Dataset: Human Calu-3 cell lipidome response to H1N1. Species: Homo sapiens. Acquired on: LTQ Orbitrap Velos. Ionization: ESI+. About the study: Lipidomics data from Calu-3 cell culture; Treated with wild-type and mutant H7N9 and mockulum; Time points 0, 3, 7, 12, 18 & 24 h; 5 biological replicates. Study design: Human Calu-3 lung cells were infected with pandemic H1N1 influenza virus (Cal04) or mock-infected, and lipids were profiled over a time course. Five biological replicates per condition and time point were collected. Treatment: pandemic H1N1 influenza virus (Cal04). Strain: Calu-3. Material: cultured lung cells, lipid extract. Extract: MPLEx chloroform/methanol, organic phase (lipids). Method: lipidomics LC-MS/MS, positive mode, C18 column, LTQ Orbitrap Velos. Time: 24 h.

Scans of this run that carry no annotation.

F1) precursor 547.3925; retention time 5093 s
m/z 109.100(43) | 121.063(43) | 133.084(105) | 165.089(27) | 193.010(156) | 263.015(114) | 291.229(29) | 292.232(58) | 305.134(999) | 467.212(36).

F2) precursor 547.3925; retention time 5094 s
m/z 305.107(999) | 323.156(287) | 417.313(79) | 435.241(575) | 487.403(86) | 488.202(52) | 489.330(76) | 528.724(49) | 529.566(216) | 530.402(379).

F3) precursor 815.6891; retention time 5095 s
m/z 184.059(999) | 559.425(180) | 587.528(124) | 615.459(135) | 755.617(324) | 757.256(379) | 772.077(115) | 781.451(134) | 797.711(627) | 798.815(184).

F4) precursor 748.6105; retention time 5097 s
m/z 184.018(999) | 184.974(79) | 364.325(112) | 385.318(64) | 563.666(65) | 607.671(92) | 688.396(91) | 705.510(47) | 730.588(174) | 731.538(104).

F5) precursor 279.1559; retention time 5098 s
m/z 95.084(385) | 109.100(305) | 149.021(999) | 201.044(383) | 206.970(261) | 207.974(257) | 219.037(358) | 222.973(213) | 237.000(197) | 261.159(226).

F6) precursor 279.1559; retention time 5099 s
m/z 123.098(94) | 137.019(74) | 149.001(263) | 167.065(214) | 205.056(639) | 207.152(73) | 218.997(229) | 233.145(245) | 261.097(999) | 262.113(165).

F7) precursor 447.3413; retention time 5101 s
m/z 99.086(67) | 141.101(610) | 148.977(62) | 289.151(999) | 306.329(36) | 307.241(304) | 387.207(72) | 389.220(86) | 429.352(156) | 430.340(80).

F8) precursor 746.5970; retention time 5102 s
m/z 184.049(999) | 547.400(92) | 605.584(318) | 686.531(32) | 703.616(54) | 727.854(23) | 728.718(103) | 729.655(97).

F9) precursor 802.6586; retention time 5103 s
m/z 183.974(999) | 510.544(28) | 546.447(51) | 740.659(24) | 742.494(90) | 759.506(76) | 784.736(144) | 785.481(35) | 786.145(36) | 794.221(32).

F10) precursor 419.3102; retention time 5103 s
m/z 109.100(91) | 117.069(74) | 135.079(259) | 149.021(999) | 224.974(73) | 275.969(90) | 316.937(82) | 318.965(131) | 360.834(564) | 361.169(86).

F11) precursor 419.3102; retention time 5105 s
m/z 127.090(410) | 148.983(95) | 275.101(999) | 289.261(35) | 293.133(335) | 359.042(169) | 361.223(66) | 377.063(34) | 401.284(302) | 402.212(164).

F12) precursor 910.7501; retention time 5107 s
m/z 183.991(572) | 627.551(196) | 628.412(209) | 825.634(405) | 850.535(947) | 851.756(999) | 852.758(286) | 867.712(188) | 892.128(183) | 893.219(436).
